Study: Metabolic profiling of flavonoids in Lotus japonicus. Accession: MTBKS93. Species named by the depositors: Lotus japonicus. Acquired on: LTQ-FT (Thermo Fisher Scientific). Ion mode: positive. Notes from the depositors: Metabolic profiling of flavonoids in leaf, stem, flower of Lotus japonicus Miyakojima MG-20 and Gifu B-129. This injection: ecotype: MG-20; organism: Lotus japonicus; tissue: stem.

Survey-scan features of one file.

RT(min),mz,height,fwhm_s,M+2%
28.70,308.0005,1.9e4,14,-
28.70,249.2058,1.5e4,12,-
28.70,911.2420,1.2e4,7,-
28.70,789.1907,1.1e4,8,-
28.72,889.2599,2.0e4,11,-
28.72,770.3006,1.9e4,39,-
28.72,519.0806,9.0e3,9,-
28.73,609.2672,1.6e4,72,-
28.73,515.1306,1.2e4,5,-
28.75,535.0532,3.5e4,10,-
28.75,505.0919,2.0e4,9,-
28.75,579.1707,2.0e4,44,-
28.75,503.1158,1.2e4,9,-
28.75,540.6120,1.2e4,20,-
28.75,304.6406,1.0e4,64,-
28.75,263.0525,9.5e3,6,-
28.75,775.1163,8.3e3,9,-
28.76,423.1795,3.7e4,9,-
28.76,543.0473,1.8e4,9,51
28.78,380.0756,2.6e4,8,-
28.78,500.1073,1.5e4,8,-
28.78,534.0451,1.4e4,10,-
28.78,440.1750,1.1e4,8,-
28.78,241.0705,1.1e4,8,-
28.78,753.1656,1.0e4,11,-
28.81,376.0379,3.5e4,27,-
28.81,308.0006,2.0e4,10,-
28.83,638.1498,3.2e4,7,-
28.83,518.1182,2.3e4,11,-
28.83,581.1498,1.5e4,7,-
28.85,389.6010,3.6e4,18,-
28.85,1051.2004,3.1e4,8,17
28.85,389.5965,1.7e4,18,-
28.85,1021.2387,1.3e4,10,-
28.85,526.1042,1.2e4,6,-
28.85,1035.2282,1.1e4,6,-
28.85,259.7362,1.1e4,10,-
28.85,1019.2652,1.0e4,6,-
28.85,1063.1910,9.9e3,7,-
28.85,796.1782,9.8e3,27,-
28.86,1059.1948,2.2e4,9,57
28.86,759.1904,9.1e3,10,-
28.88,235.1803,2.7e4,18,-
28.88,271.1877,2.0e4,9,-
28.88,287.0548,1.7e4,5,-
28.89,379.6130,2.9e4,7,-
28.89,378.6180,2.2e4,9,-
28.89,767.7080,1.3e4,11,-
28.91,1081.3235,2.9e4,8,-
28.91,461.1631,1.1e4,12,-
28.93,777.1951,3.2e4,26,-
28.93,795.1744,2.8e4,28,-
28.93,1189.0211,1.4e4,13,-
28.93,878.2352,1.2e4,10,-
28.94,456.2077,2.2e4,12,-
28.94,309.9976,2.1e4,26,-
28.94,786.3328,1.6e4,10,-
28.94,788.1754,9.3e3,7,-
28.96,784.1785,2.5e4,13,-
28.96,406.2072,2.3e4,9,-
28.97,411.1628,1.2e4,9,-
29.01,641.1713,2.7e4,7,-
29.01,404.2281,2.6e4,9,-
29.01,859.2498,2.5e4,12,-
29.01,409.1832,2.1e4,6,-
29.01,1188.5205,9.4e3,28,-
29.02,969.2885,1.3e4,9,-
29.02,591.1838,1.3e4,6,-
29.04,271.1879,2.3e4,11,-
29.04,249.2059,1.9e4,4,-
29.07,818.9819,3.8e4,21,-
29.07,478.9864,1.1e4,12,-
29.07,672.1331,1.0e4,17,-
29.09,973.3084,3.2e4,12,18
29.09,216.5569,2.7e4,8,-
29.09,761.2298,2.4e4,11,-
29.09,817.9889,2.0e4,22,-
29.09,297.5814,1.9e4,11,-
29.09,216.5546,1.4e4,11,-
29.10,297.5830,2.8e4,8,-
29.10,216.5560,2.1e4,12,-
29.10,756.7175,1.7e4,10,-
29.10,249.2061,1.3e4,6,-
29.10,480.9838,1.3e4,8,-
29.12,297.5836,3.7e4,10,-
29.12,235.1804,2.7e4,12,-
29.12,757.2680,2.2e4,10,16
29.12,757.1443,1.5e4,10,-
29.12,674.1310,1.4e4,15,-
29.12,757.2946,8.9e3,12,-
29.12,757.1344,8.4e3,10,-
29.13,812.9905,3.0e4,14,-
29.13,815.9915,2.2e4,15,-
29.13,308.0006,2.1e4,19,-
29.13,378.6207,1.1e4,13,-
29.13,750.1541,1.1e4,6,-
29.13,380.1152,1.1e4,5,-
29.15,1365.4919,2.3e4,25,-
29.15,271.1880,1.8e4,7,-
29.15,820.9792,1.2e4,13,-
